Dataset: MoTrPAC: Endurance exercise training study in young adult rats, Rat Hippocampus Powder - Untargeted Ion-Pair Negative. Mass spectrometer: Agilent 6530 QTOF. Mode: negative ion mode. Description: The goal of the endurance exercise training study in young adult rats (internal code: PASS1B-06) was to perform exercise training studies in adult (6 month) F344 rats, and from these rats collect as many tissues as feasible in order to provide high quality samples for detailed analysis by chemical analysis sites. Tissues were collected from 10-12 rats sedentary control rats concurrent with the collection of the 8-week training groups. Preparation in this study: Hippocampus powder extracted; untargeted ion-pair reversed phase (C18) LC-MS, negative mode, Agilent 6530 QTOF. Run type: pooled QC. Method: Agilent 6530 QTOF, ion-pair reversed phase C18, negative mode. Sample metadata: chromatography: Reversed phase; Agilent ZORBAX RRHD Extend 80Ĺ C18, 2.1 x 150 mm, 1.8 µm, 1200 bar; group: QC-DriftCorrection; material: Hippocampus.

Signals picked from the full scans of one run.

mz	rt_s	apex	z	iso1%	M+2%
780.952	380	1.1e3	-	-	-
243.967	386	1.6e3	-	-	-
1011.029	389	2.3e3	1	35	-
489.042	389	1.1e3	-	-	-
243.970	389	9.6e2	-	-	-
89.025	391	3.3e3	-	-	-
328.938	391	1.3e3	-	-	-
406.318	392	1.5e3	-	-	-
419.049	394	1.3e3	-	-	-
531.063	395	1.4e3	-	-	-
201.038	396	9.4e2	-	-	-
559.034	397	8.8e2	-	-	-
59.015	398	1.1e3	-	-	-
191.020	398	1.0e3	-	-	-
116.929	399	1.5e3	-	-	-
259.023	400	2.9e3	-	-	-
776.932	400	1.1e3	-	-	-
744.988	401	1.6e3	-	-	-
453.018	401	1.6e3	-	-	-
484.960	401	1.5e3	-	-	-
938.979	401	1.5e3	-	-	-
461.047	401	1.3e3	-	-	-
647.014	401	1.1e3	-	-	-
964.916	401	9.6e2	-	-	-
1037.935	401	9.5e2	-	-	-
634.991	402	3.7e3	-	-	-
797.046	402	2.8e3	-	-	-
819.027	402	2.8e3	-	-	-
1136.931	402	1.3e3	-	-	-
1104.983	402	1.1e3	-	-	-
1056.921	402	1.1e3	-	-	-
1120.965	402	1.0e3	-	-	-
401.026	402	9.6e2	-	-	-
723.007	402	8.8e2	-	-	-
656.974	403	3.9e3	-	-	-
552.985	403	3.5e3	-	-	-
1022.984	403	3.4e3	-	-	-
472.063	403	3.1e3	-	-	-
897.009	403	3.0e3	1	25	24
991.041	403	2.8e3	-	-	-
78.960	403	2.5e3	-	-	-
1044.963	403	2.1e3	-	-	-
440.994	403	2.1e3	-	-	-
940.975	403	2.0e3	-	-	-
1013.021	403	1.8e3	-	-	-
1185.034	403	1.8e3	-	-	-
1069.021	403	1.6e3	1	51	-
1188.979	403	1.6e3	-	-	-
948.944	403	1.5e3	-	-	-
1110.995	403	1.4e3	1	58	-
1007.009	403	1.3e3	-	-	-
956.965	403	1.3e3	-	-	-
666.059	403	1.2e3	-	-	-
985.022	403	1.1e3	-	-	-
398.943	403	1.1e3	-	-	-
1036.959	403	1.0e3	-	-	-
813.013	403	9.3e2	-	-	-
1034.994	403	9.2e2	-	-	-
664.996	403	8.9e2	-	-	-
742.967	403	8.9e2	-	-	-
942.934	403	8.9e2	-	-	-
834.998	403	8.9e2	-	-	-
724.995	404	3.6e3	-	-	-
918.992	404	3.6e3	-	-	-
1112.988	404	3.3e3	1	39	-
1016.967	404	2.7e3	1	43	27
1075.038	404	2.6e3	-	-	-
746.980	404	2.5e3	-	-	-
752.994	404	2.4e3	-	-	-
844.955	404	2.3e3	-	-	-
1119.001	404	1.9e3	1	45	-
982.020	404	1.8e3	-	-	-
1194.997	404	1.8e3	-	-	-
822.973	404	1.8e3	-	-	-
1001.002	404	1.8e3	-	-	-
574.968	404	1.7e3	-	-	-
650.960	404	1.6e3	-	-	-
917.003	404	1.5e3	-	-	-
1179.017	404	1.4e3	-	-	-
570.956	404	1.4e3	-	-	-
477.017	404	1.3e3	-	-	-
1142.941	404	1.3e3	-	-	-
1134.970	404	1.2e3	-	-	-
1126.966	404	1.1e3	1	88	50
1130.957	404	1.1e3	-	-	-
1032.073	404	9.6e2	-	-	-
914.982	404	8.8e2	-	-	-
462.978	405	3.5e3	-	-	-
1038.950	405	2.8e3	1	25	-
386.986	405	2.0e3	-	-	-
946.989	405	1.6e3	-	-	-
1051.946	405	1.5e3	1	64	-
768.960	405	1.2e3	-	-	-
866.936	405	1.2e3	-	-	-
774.979	405	1.2e3	-	-	-
850.971	406	3.4e3	1	17	-
672.943	406	1.6e3	-	-	-
678.957	406	1.6e3	-	-	-
1060.930	406	1.2e3	-	-	-
1023.979	406	1.1e3	1	60	-
